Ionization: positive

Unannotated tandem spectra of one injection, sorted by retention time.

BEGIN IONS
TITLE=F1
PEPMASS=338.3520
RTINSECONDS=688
67.059 18
69.074 55
72.085 12
77.043 30
79.059 78
80.065 14
81.076 45
83.053 28
83.089 100
84.092 13
85.104 24
86.102 14
91.060 21
93.075 83
94.082 10
95.091 50
96.087 13
97.070 41
97.108 54
100.078 18
105.074 28
107.090 56
108.100 10
109.105 52
114.097 26
121.107 33
123.118 18
125.103 24
128.109 13
135.122 51
136.124 15
137.137 17
143.094 26
149.139 9
158.923 10
231.126 9
END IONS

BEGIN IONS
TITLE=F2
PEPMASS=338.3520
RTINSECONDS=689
67.059 13
68.067 9
72.049 6
72.074 12
72.083 7
73.088 5
77.044 6
79.060 24
80.064 7
81.075 35
83.052 7
83.090 100
85.107 6
86.065 22
91.061 10
93.073 53
95.089 44
97.070 27
97.105 43
100.080 18
105.076 19
107.092 26
108.095 6
109.104 11
111.080 17
111.124 9
113.049 6
114.096 9
121.108 13
125.102 9
135.119 13
139.112 7
149.141 8
151.154 8
163.154 10
238.971 6
END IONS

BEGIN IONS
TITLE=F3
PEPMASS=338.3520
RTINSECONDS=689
67.060 21
69.074 51
71.091 31
72.091 16
77.041 17
79.058 48
81.074 100
83.089 62
83.096 13
84.097 11
85.072 30
91.060 35
93.076 79
95.090 90
97.070 23
97.106 67
100.079 25
105.069 7
107.089 56
108.093 21
109.108 40
111.085 12
112.087 21
114.098 19
121.108 46
122.108 16
125.101 19
128.112 12
132.072 7
135.120 41
137.068 7
144.143 8
149.139 31
170.111 24
170.976 8
320.341 10
END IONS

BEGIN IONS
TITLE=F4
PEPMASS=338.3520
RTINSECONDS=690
67.057 41
69.073 39
71.087 12
77.043 9
79.060 43
81.074 23
83.053 16
83.091 54
83.105 14
86.066 39
86.100 10
91.056 15
92.067 10
93.073 100
95.089 61
97.068 23
97.105 73
100.080 30
100.120 14
107.092 52
111.083 26
112.090 13
121.107 56
123.125 16
125.100 14
129.076 10
134.073 9
135.121 21
137.137 10
149.136 13
158.064 11
196.182 14
281.054 10
296.310 10
296.336 11
297.344 16
END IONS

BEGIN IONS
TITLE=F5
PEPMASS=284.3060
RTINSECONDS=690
70.069 1
71.089 1
72.048 7
81.074 1
85.106 1
87.073 1
88.078 2
95.091 1
100.080 5
101.085 1
102.096 7
106.088 1
114.093 1
116.112 14
117.115 1
130.128 4
131.131 1
144.145 2
158.160 1
284.305 100
END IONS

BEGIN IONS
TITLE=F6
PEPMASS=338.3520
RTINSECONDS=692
67.060 33
68.064 10
69.072 45
71.086 27
79.058 27
80.063 21
81.073 39
83.090 100
86.099 49
91.056 35
93.074 76
94.076 11
95.088 43
97.069 24
97.105 73
98.110 26
100.083 26
105.072 14
107.082 31
107.091 19
109.102 24
109.114 10
110.094 16
111.089 19
121.106 41
123.122 17
125.100 16
135.122 41
136.142 13
142.128 13
145.180 10
149.036 10
149.140 12
207.230 10
212.064 25
218.997 12
END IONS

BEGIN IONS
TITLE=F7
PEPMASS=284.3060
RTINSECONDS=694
57.077 1
67.058 2
70.069 7
71.089 9
72.048 15
82.080 1
85.108 3
86.062 6
88.080 14
95.090 2
100.081 10
102.093 8
106.088 6
109.068 2
109.100 1
116.103 4
116.112 15
117.118 3
128.106 1
130.128 2
138.057 1
138.955 5
142.080 1
144.128 4
144.153 3
145.108 1
150.072 2
156.970 3
158.164 2
184.995 1
209.126 1
212.203 2
244.127 1
250.972 3
270.295 2
284.306 100
END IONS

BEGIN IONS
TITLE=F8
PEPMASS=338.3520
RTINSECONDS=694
55.059 16
67.058 32
69.074 73
70.079 19
72.082 16
72.090 14
77.046 13
79.059 69
81.074 100
82.078 29
83.056 33
83.089 86
86.062 15
86.097 12
91.059 43
93.073 64
95.091 78
96.089 18
97.070 81
97.103 64
97.123 14
100.079 35
107.089 78
109.104 40
111.084 28
111.121 17
119.082 19
121.106 69
124.117 11
125.098 15
135.118 16
149.138 24
153.135 12
159.120 14
163.154 27
280.303 18
END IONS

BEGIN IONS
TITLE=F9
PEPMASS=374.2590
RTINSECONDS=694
91.059 54
92.062 3
105.075 9
117.073 3
119.090 32
120.093 4
122.078 2
133.107 11
134.113 6
135.086 12
137.102 32
149.100 5
149.138 11
161.102 9
162.109 2
177.134 100
178.137 8
198.137 4
END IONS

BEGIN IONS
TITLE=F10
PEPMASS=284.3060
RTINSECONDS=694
68.053 2
70.069 3
71.052 2
72.048 4
85.105 3
86.112 2
88.080 22
93.070 4
95.088 2
97.107 3
100.087 2
102.098 9
106.092 13
113.958 2
114.100 2
116.114 11
116.863 2
117.118 3
119.062 2
125.097 2
128.063 2
130.131 3
138.957 3
142.125 3
145.148 2
149.088 7
150.076 2
155.093 2
155.987 2
162.996 2
180.030 2
206.043 3
224.054 3
235.098 4
269.279 2
284.303 100
END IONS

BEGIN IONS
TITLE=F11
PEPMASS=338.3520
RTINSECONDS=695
67.058 34
69.075 29
72.086 11
77.042 11
79.058 34
81.075 48
82.077 11
83.055 9
83.090 71
84.092 12
85.102 11
86.067 10
91.061 15
93.073 53
95.089 100
97.070 56
97.105 76
98.108 17
100.082 16
100.118 14
105.078 14
107.091 31
110.112 10
111.076 8
111.084 36
114.097 20
121.110 8
136.123 11
137.138 10
142.121 8
147.121 10
154.978 12
163.163 10
172.178 8
175.123 12
279.988 22
END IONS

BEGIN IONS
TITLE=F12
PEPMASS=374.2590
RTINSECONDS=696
86.101 10
91.059 40
92.062 2
105.074 7
117.075 3
119.090 30
120.094 2
121.105 2
133.107 11
134.109 4
135.085 8
137.102 28
138.105 4
149.101 3
149.139 10
161.103 8
162.110 2
177.134 100
178.137 7
179.143 2
181.108 2
198.135 5
END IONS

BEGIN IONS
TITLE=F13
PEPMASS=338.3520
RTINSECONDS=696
67.059 10
69.073 99
71.089 16
72.086 15
77.044 16
79.057 70
81.074 49
83.089 47
85.106 16
86.101 18
91.059 55
93.072 28
95.090 100
97.071 15
97.106 79
98.106 16
100.080 22
101.085 13
105.075 11
107.088 33
109.104 34
110.111 11
111.085 18
111.117 27
112.089 10
114.096 29
120.089 11
121.109 21
125.101 22
135.122 42
142.129 20
143.128 10
149.141 19
175.158 10
182.192 12
224.999 10
END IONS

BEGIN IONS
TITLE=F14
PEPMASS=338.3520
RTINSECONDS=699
56.057 13
67.060 17
69.075 26
79.057 34
80.064 12
81.073 68
82.068 10
82.076 22
83.053 17
83.090 79
86.063 18
91.059 26
93.073 65
94.080 8
95.090 100
97.026 10
97.070 11
97.107 63
100.081 21
105.078 27
107.092 54
109.105 40
111.088 23
111.118 25
114.094 22
119.089 29
121.106 61
125.104 12
135.117 43
141.120 7
149.105 16
157.093 33
175.113 7
178.172 17
184.089 9
249.101 7
END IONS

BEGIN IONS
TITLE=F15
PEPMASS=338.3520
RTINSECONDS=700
59.081 12
67.059 22
69.068 34
69.077 33
77.042 35
79.059 54
81.076 98
83.054 29
83.090 58
86.065 31
86.101 21
91.059 74
93.074 77
94.070 13
94.079 22
95.090 43
96.087 11
97.070 47
97.107 63
100.078 59
105.084 20
107.093 46
109.107 63
111.086 53
114.098 16
121.067 17
121.103 100
125.101 16
135.125 27
149.140 23
163.149 12
237.172 22
278.896 26
296.316 25
296.344 41
298.317 13
END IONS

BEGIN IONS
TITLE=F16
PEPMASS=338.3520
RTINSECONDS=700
55.055 10
55.061 14
67.055 15
69.075 42
71.088 13
72.085 14
77.043 20
79.058 48
81.075 49
83.089 94
84.088 11
85.102 15
86.100 41
91.058 36
93.074 100
95.081 32
95.088 96
97.069 20
97.104 74
100.082 38
101.073 14
107.089 53
108.090 11
109.105 28
111.085 28
111.126 18
121.106 31
125.093 18
128.111 12
133.907 11
135.119 13
139.122 23
149.100 14
149.135 39
278.893 10
298.318 24
END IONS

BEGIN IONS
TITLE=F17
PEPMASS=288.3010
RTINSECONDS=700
57.072 4
68.046 14
70.069 23
71.091 9
78.008 4
88.027 4
88.080 100
102.098 15
106.089 62
119.075 4
123.103 4
124.090 10
124.099 4
132.085 4
148.092 5
149.090 12
158.959 4
161.053 4
161.104 4
164.078 12
178.970 6
179.008 4
198.004 5
207.045 5
216.110 6
216.123 5
226.051 5
226.263 5
242.255 4
248.994 4
261.145 4
266.058 4
269.283 4
270.279 18
270.309 5
288.300 88
END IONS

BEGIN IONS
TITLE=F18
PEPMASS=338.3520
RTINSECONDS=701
67.056 14
69.075 26
77.041 19
79.058 28
81.074 28
83.048 24
83.090 55
91.058 14
93.073 72
94.079 10
95.089 100
96.094 16
97.072 20
97.107 48
100.080 11
100.088 24
102.097 28
107.087 14
108.094 14
109.105 15
111.085 13
114.104 9
121.107 18
122.112 18
125.097 15
128.119 12
135.123 39
136.125 10
141.123 11
143.093 9
147.122 10
149.137 15
181.160 11
251.224 19
278.884 16
298.324 50
END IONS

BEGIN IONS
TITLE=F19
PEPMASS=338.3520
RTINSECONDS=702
55.922 15
69.073 68
71.091 15
72.086 23
77.045 28
79.057 87
81.074 72
83.050 16
83.090 75
86.064 16
88.080 30
91.062 16
93.075 100
95.095 25
97.065 50
97.106 92
98.108 16
100.082 69
102.098 19
105.074 16
107.088 55
109.024 22
109.102 18
111.119 17
114.096 32
117.070 18
121.106 43
135.121 40
149.142 26
151.188 19
193.984 20
278.900 22
296.343 17
298.318 97
299.320 26
299.342 16
END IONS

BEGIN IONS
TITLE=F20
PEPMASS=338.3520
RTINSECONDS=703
67.058 8
69.076 21
72.085 8
77.041 11
79.057 28
80.060 5
81.075 22
82.104 13
83.053 5
83.089 32
85.106 7
86.061 6
87.102 5
91.063 5
93.075 49
95.090 53
96.086 7
97.071 10
97.106 30
100.078 10
102.093 19
105.072 25
107.089 30
109.105 18
110.106 13
111.085 8
114.097 18
121.102 7
128.897 11
135.122 13
136.099 7
149.131 6
153.129 5
298.319 100
299.328 23
324.243 8
END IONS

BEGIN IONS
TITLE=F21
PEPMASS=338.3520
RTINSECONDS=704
55.057 6
67.060 12
69.074 25
71.088 11
77.045 16
79.060 12
81.073 23
82.077 11
83.090 53
84.092 7
86.065 7
88.082 5
91.060 26
93.075 20
95.089 35
97.070 34
97.105 11
98.113 6
100.088 6
102.094 14
107.090 30
109.108 15
110.103 6
114.134 5
115.090 5
115.099 6
116.106 15
120.108 6
121.107 19
122.106 6
135.124 14
167.148 4
278.893 5
294.319 6
298.322 100
299.333 12
END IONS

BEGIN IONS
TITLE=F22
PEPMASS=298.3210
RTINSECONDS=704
71.092 4
79.059 4
85.110 4
86.066 8
86.075 4
88.082 16
89.086 8
91.059 11
93.073 4
95.092 6
97.031 4
100.081 13
102.097 15
103.060 6
103.102 4
106.960 5
118.068 4
125.064 4
144.102 16
147.038 4
159.084 4
164.130 5
165.075 4
177.140 4
181.003 5
186.944 4
205.010 6
214.154 4
216.102 4
229.068 4
241.219 8
259.117 4
265.029 8
280.308 5
286.228 4
298.322 100
END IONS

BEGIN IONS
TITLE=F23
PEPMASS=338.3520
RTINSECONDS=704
67.060 18
69.074 31
71.087 6
79.056 36
81.073 46
83.091 34
91.059 24
93.076 21
94.080 5
95.090 36
97.070 17
97.105 14
100.080 30
102.094 12
107.090 19
109.107 18
110.110 5
111.087 11
111.120 6
114.096 12
116.110 5
119.093 6
121.105 8
122.108 6
123.119 5
125.100 13
125.141 7
135.121 17
139.119 6
144.090 5
158.055 15
163.151 11
238.893 5
296.354 6
298.320 100
299.320 14
END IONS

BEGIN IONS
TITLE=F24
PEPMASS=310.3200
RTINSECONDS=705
72.049 100
73.052 3
83.089 3
95.089 4
97.110 2
100.082 9
109.105 2
111.124 3
114.096 15
115.100 6
128.111 12
142.130 6
156.087 2
156.103 3
170.154 2
209.140 4
271.130 3
END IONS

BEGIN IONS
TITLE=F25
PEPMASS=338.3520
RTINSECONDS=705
69.074 57
77.042 43
79.060 51
81.074 44
83.088 100
84.093 11
85.071 9
86.064 22
86.102 16
91.059 37
93.074 59
95.091 63
97.064 24
97.105 54
98.108 21
100.116 29
102.091 27
107.091 59
109.102 33
110.110 24
111.089 9
111.119 10
112.081 14
114.096 9
121.108 19
122.108 9
123.127 11
128.109 9
130.079 8
133.108 15
135.124 25
153.133 8
205.212 10
298.321 62
299.320 24
322.328 16
END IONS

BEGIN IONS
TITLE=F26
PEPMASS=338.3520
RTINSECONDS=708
51.027 9
55.057 11
57.068 12
57.076 10
69.073 65
70.076 21
79.056 48
80.060 18
81.073 50
83.047 18
83.090 64
85.101 31
86.102 15
91.059 38
93.076 100
95.091 73
97.070 78
97.107 42
100.081 26
100.122 12
107.091 17
108.096 10
109.103 48
111.085 46
111.122 15
121.107 23
123.115 22
125.105 11
135.123 18
136.126 19
153.135 17
176.070 25
199.152 15
219.215 18
257.137 23
270.243 12
END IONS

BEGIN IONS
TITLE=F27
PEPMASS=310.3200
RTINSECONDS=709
67.059 4
69.075 17
72.049 100
72.084 3
83.093 8
87.072 11
91.059 3
95.084 4
97.106 13
100.082 14
102.096 3
109.104 4
111.114 3
114.095 22
115.096 3
128.081 2
128.114 9
129.070 3
132.053 14
135.122 3
145.076 3
155.091 5
156.146 3
157.984 3
161.104 2
184.177 3
191.112 2
209.863 5
221.106 3
224.162 3
227.906 3
240.233 3
250.903 10
250.967 5
266.171 3
269.130 3
END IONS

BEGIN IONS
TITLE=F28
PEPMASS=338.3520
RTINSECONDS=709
67.058 15
69.039 9
69.073 19
71.092 11
77.042 32
79.057 40
79.063 10
81.074 82
83.052 14
83.091 89
86.065 11
91.062 26
92.062 11
93.076 56
94.080 9
95.091 100
97.070 28
97.107 52
98.070 10
100.082 31
105.078 25
107.090 66
109.106 26
111.085 33
114.098 9
121.108 30
128.112 9
131.062 8
135.123 45
145.105 9
177.164 12
213.240 8
256.164 7
283.155 20
297.344 10
298.332 10
END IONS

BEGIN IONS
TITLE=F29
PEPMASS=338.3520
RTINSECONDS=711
67.058 29
69.074 52
71.089 12
79.059 71
81.074 100
83.054 20
83.092 34
84.089 28
85.107 10
86.064 25
91.057 25
91.067 10
91.120 11
93.075 60
94.079 19
95.090 86
96.086 15
97.068 72
97.106 54
98.113 10
100.083 12
107.092 28
109.104 24
111.119 11
114.099 17
114.131 22
121.108 52
122.111 10
126.106 15
131.089 21
135.120 32
145.107 10
149.140 12
151.038 16
156.970 12
199.186 14
END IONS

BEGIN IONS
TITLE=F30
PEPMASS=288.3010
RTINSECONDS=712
57.077 4
70.067 35
71.062 4
76.957 3
78.987 3
85.110 5
86.062 4
88.080 100
91.058 3
94.084 3
95.092 8
102.095 15
106.092 54
108.051 4
134.100 4
134.999 4
136.102 4
136.124 3
138.958 11
149.098 4
150.067 16
156.965 13
178.934 26
178.979 4
181.023 4
222.052 4
222.947 6
233.989 3
244.208 8
248.991 3
250.979 3
250.995 4
269.282 4
270.284 4
271.292 4
288.298 61
END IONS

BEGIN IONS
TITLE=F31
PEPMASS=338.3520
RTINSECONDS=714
69.074 35
72.049 17
72.082 18
77.043 16
78.987 21
79.058 65
81.077 53
83.052 13
83.091 100
84.089 12
85.107 20
91.051 37
91.064 12
93.074 53
95.091 42
96.087 12
97.067 39
97.106 100
100.081 27
105.071 18
107.090 50
111.085 31
111.118 25
114.097 12
121.104 36
125.103 13
133.080 10
135.114 15
135.122 15
139.117 10
149.139 43
151.921 26
216.154 10
253.161 14
263.270 22
297.923 10
END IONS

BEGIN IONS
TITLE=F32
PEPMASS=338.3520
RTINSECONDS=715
57.075 10
69.074 18
77.042 9
79.058 56
81.076 38
83.054 39
83.090 100
91.058 29
93.074 74
95.089 31
96.093 18
97.062 15
97.070 27
97.106 72
100.076 7
100.122 9
107.091 48
109.106 15
111.126 31
114.097 16
114.133 8
115.100 8
121.107 20
122.110 10
123.116 8
127.141 14
133.025 12
135.120 17
136.125 26
138.135 7
142.121 8
198.919 7
200.081 12
240.268 10
256.281 11
296.362 7
END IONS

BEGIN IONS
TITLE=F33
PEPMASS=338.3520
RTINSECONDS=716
67.058 18
69.074 44
70.068 26
71.091 11
72.086 18
77.043 10
79.059 42
81.076 18
83.089 46
84.094 12
85.106 14
86.063 12
91.060 44
93.073 70
95.090 100
97.070 47
97.104 90
98.107 19
100.084 11
105.076 13
107.091 60
109.104 46
111.088 28
114.098 25
121.106 37
123.122 13
125.101 11
128.107 15
129.080 11
135.122 11
135.144 10
142.161 9
143.083 15
189.049 8
227.093 18
254.295 18
END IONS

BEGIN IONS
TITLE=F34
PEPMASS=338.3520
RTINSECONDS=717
69.072 32
71.090 10
72.052 9
77.042 32
79.059 15
81.074 33
82.074 21
82.084 6
83.089 27
85.103 18
86.068 15
91.061 14
93.074 100
95.090 49
96.096 11
97.070 41
97.103 86
99.010 6
100.081 13
107.089 54
109.106 8
111.086 24
111.122 16
114.096 15
117.071 8
121.107 31
125.102 8
125.131 12
135.125 20
147.123 6
149.139 19
156.177 22
255.883 7
296.308 8
296.342 15
297.317 11
END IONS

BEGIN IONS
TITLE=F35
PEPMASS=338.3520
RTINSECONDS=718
69.075 28
72.087 8
79.059 43
81.072 72
81.078 18
83.053 19
83.090 72
86.100 13
91.057 19
93.082 12
95.090 100
96.092 27
97.070 27
97.106 89
100.079 12
100.116 11
105.076 10
107.089 42
108.094 9
109.105 30
111.086 30
112.086 6
112.120 7
121.105 40
121.114 10
124.994 9
125.137 10
128.113 12
135.123 13
149.138 10
153.124 11
217.934 6
249.007 9
250.992 27
294.142 19
298.325 7
END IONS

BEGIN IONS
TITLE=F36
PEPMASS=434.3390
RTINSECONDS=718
93.077 5
94.028 11
114.967 5
115.058 6
138.997 16
139.965 12
140.009 5
141.980 14
149.028 7
167.038 9
191.990 7
195.087 5
225.974 7
252.957 11
253.959 9
266.979 23
266.992 5
278.897 14
289.093 5
292.981 29
305.986 19
308.000 8
328.976 12
334.019 20
366.305 6
374.091 19
376.059 14
376.075 11
376.088 24
378.076 7
388.329 24
389.334 5
390.084 5
392.104 100
393.114 7
394.098 7
END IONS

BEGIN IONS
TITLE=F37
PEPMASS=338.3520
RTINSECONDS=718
55.059 12
65.040 7
67.058 39
69.073 59
70.068 10
70.080 7
71.089 20
72.084 17
77.042 8
78.989 8
79.059 67
80.060 7
81.075 65
83.091 51
86.097 52
91.058 50
93.075 100
95.085 14
95.093 59
96.093 8
97.067 30
97.106 29
98.112 13
100.078 20
100.116 24
107.090 44
111.089 27
111.118 8
114.099 12
121.105 40
135.121 19
136.128 9
149.132 7
161.104 7
202.077 8
297.352 7
END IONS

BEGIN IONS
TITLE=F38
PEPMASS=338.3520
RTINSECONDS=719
55.060 11
69.074 60
72.046 10
77.043 14
79.048 21
79.057 60
81.075 90
82.070 5
83.090 41
85.050 7
91.059 19
93.076 24
95.090 100
96.085 9
97.072 56
97.107 54
101.128 7
105.075 32
107.088 31
109.107 34
111.089 37
114.097 9
114.134 9
119.074 9
121.105 21
135.120 27
136.125 7
136.934 7
148.097 8
173.085 8
227.891 28
241.092 9
248.987 26
299.002 5
324.319 10
326.167 6
END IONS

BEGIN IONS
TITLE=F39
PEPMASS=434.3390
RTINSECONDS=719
67.059 10
109.080 19
122.008 14
138.991 28
139.992 25
165.983 18
166.976 10
176.117 19
209.168 12
220.996 22
224.966 15
236.022 12
244.128 13
248.962 12
252.963 18
266.985 25
292.983 29
293.996 16
304.100 10
307.009 18
321.015 10
328.962 41
350.097 33
358.709 44
374.099 33
376.066 32
377.071 35
388.327 23
389.333 9
392.102 100
393.111 32
394.101 28
394.110 22
394.126 27
394.194 13
395.367 41
END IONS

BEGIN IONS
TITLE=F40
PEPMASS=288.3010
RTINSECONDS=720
56.050 6
67.054 4
70.069 16
71.074 9
71.090 9
85.109 4
86.061 10
88.080 100
93.073 4
95.091 4
98.102 5
102.097 9
106.087 40
106.104 8
107.093 13
124.092 11
130.069 4
151.123 4
158.966 10
166.081 5
166.105 8
178.972 13
188.085 6
191.774 8
192.093 4
206.147 5
207.075 5
208.138 6
224.035 11
246.974 4
248.999 8
249.037 4
251.011 5
270.281 9
271.291 5
288.299 53
END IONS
